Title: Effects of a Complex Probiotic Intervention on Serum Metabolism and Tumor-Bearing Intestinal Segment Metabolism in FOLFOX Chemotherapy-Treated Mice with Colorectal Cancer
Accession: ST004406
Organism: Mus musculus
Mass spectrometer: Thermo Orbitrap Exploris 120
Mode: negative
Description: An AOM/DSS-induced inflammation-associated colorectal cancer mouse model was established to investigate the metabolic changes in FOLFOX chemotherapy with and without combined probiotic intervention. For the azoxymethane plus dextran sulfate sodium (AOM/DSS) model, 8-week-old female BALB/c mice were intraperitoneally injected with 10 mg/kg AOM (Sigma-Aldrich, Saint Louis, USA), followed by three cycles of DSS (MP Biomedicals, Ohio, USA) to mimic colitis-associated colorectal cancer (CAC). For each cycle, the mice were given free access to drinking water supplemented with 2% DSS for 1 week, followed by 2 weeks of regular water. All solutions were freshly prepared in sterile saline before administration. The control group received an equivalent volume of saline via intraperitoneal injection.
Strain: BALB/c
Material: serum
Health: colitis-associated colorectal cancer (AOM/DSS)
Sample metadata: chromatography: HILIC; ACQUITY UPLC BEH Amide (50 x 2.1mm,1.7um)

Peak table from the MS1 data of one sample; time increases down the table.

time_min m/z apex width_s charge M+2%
2.55 283.967 5.0e4 4 - -
2.55 158.020 4.8e4 5 - -
2.55 356.170 4.4e4 18 - -
2.55 229.065 4.2e4 9 - -
2.55 220.031 3.6e4 7 - -
2.55 264.021 3.4e4 4 - -
2.55 126.905 3.3e4 13 - -
2.55 263.037 2.7e4 7 - -
2.55 267.089 2.5e4 21 - -
2.55 297.169 2.4e4 3 - -
2.55 82.954 2.4e4 12 - -
2.55 352.970 2.3e4 4 - -
2.55 281.268 2.3e4 18 - -
2.55 214.832 2.2e4 12 - -
2.55 242.014 1.8e4 12 - -
2.56 597.302 1.1e6 2 1 -
2.56 215.082 2.9e5 4 - -
2.56 173.026 2.8e5 4 - -
2.56 172.029 6.1e4 4 - -
2.56 240.046 2.5e4 19 - -
2.56 235.953 1.9e4 14 - -
2.58 145.014 7.5e4 22 - -
2.58 159.010 6.5e4 4 - -
2.59 243.159 7.5e4 7 - -
2.59 316.087 6.2e4 3 - -
2.59 160.040 5.7e4 7 - -
2.59 272.070 2.1e4 4 - -
2.59 143.021 2.0e4 17 - -
2.60 571.287 6.3e5 3 - -
2.60 246.074 2.2e5 5 - -
2.60 322.060 1.8e5 5 - -
2.60 299.081 1.1e5 3 - -
2.60 146.045 1.0e5 3 - -
2.60 262.048 8.0e4 3 - -
2.60 425.122 6.8e4 5 - -
2.60 330.030 6.8e4 6 - -
2.60 404.062 6.4e4 5 - -
2.60 325.034 6.0e4 4 - -
2.60 159.056 4.2e4 13 - -
2.60 204.063 3.6e4 3 - -
2.60 222.029 3.6e4 3 - -
2.60 309.057 3.1e4 4 - -
2.60 258.046 2.6e4 6 - -
2.60 260.088 2.5e4 15 - -
2.60 401.239 1.8e4 4 - -
2.61 249.048 3.4e5 4 - -
2.61 216.086 6.6e4 6 - -
2.61 351.131 5.5e4 3 - -
2.61 229.007 5.2e4 12 - -
2.61 569.271 4.1e4 2 - -
2.61 265.022 3.9e4 3 - -
2.61 217.052 2.7e4 8 - -
2.61 171.997 2.5e4 8 - -
2.61 265.074 2.4e4 26 - -
2.61 279.046 2.3e4 8 - -
2.62 283.077 1.2e6 5 1 22
2.62 160.061 1.1e6 3 1 -
2.62 119.034 1.1e6 5 - -
2.62 228.083 5.4e5 3 - -
2.62 103.040 4.5e5 5 - -
2.62 256.058 2.3e5 4 - -
2.62 385.160 2.3e5 3 - -
2.62 330.166 2.3e5 3 - -
2.62 356.152 2.0e5 3 - -
2.62 191.019 1.1e5 7 - -
2.62 248.092 9.7e4 10 - -
2.62 327.191 9.5e4 3 - -
2.62 258.055 9.2e4 4 - -
2.62 340.124 9.0e4 2 - -
2.62 204.078 8.9e4 3 - -
2.62 143.991 6.8e4 9 - -
2.62 156.066 6.0e4 3 - -
2.62 262.092 5.0e4 8 - -
2.62 102.031 4.4e4 11 - -
2.62 205.028 4.3e4 7 - -
2.62 204.012 4.2e4 4 - -
2.62 208.118 4.0e4 3 - -
2.62 165.068 3.7e4 4 - -
2.62 257.938 3.6e4 21 - -
2.62 207.004 2.2e4 22 - -
2.63 103.035 1.6e6 11 - -
2.63 366.108 1.2e6 4 - -
2.63 307.083 3.9e5 5 1 -
2.63 366.202 3.3e5 3 - -
2.63 369.177 2.9e5 3 - -
2.63 288.075 2.9e5 5 1 -
2.63 212.090 2.5e5 4 - -
2.63 102.038 2.4e5 11 - -
2.63 75.008 2.4e5 9 - -
2.63 214.108 2.1e5 7 - -
2.63 293.207 2.0e5 3 - -
2.63 288.059 1.9e5 3 - -
2.63 383.145 1.5e5 3 - -
2.63 174.076 1.5e5 3 - -
2.63 158.082 1.4e5 3 - -
2.63 197.092 1.3e5 9 - -
2.63 319.090 1.3e5 3 - -
2.63 306.087 1.1e5 3 - -
2.63 112.040 9.4e4 28 - -
2.63 241.038 9.0e4 3 - -
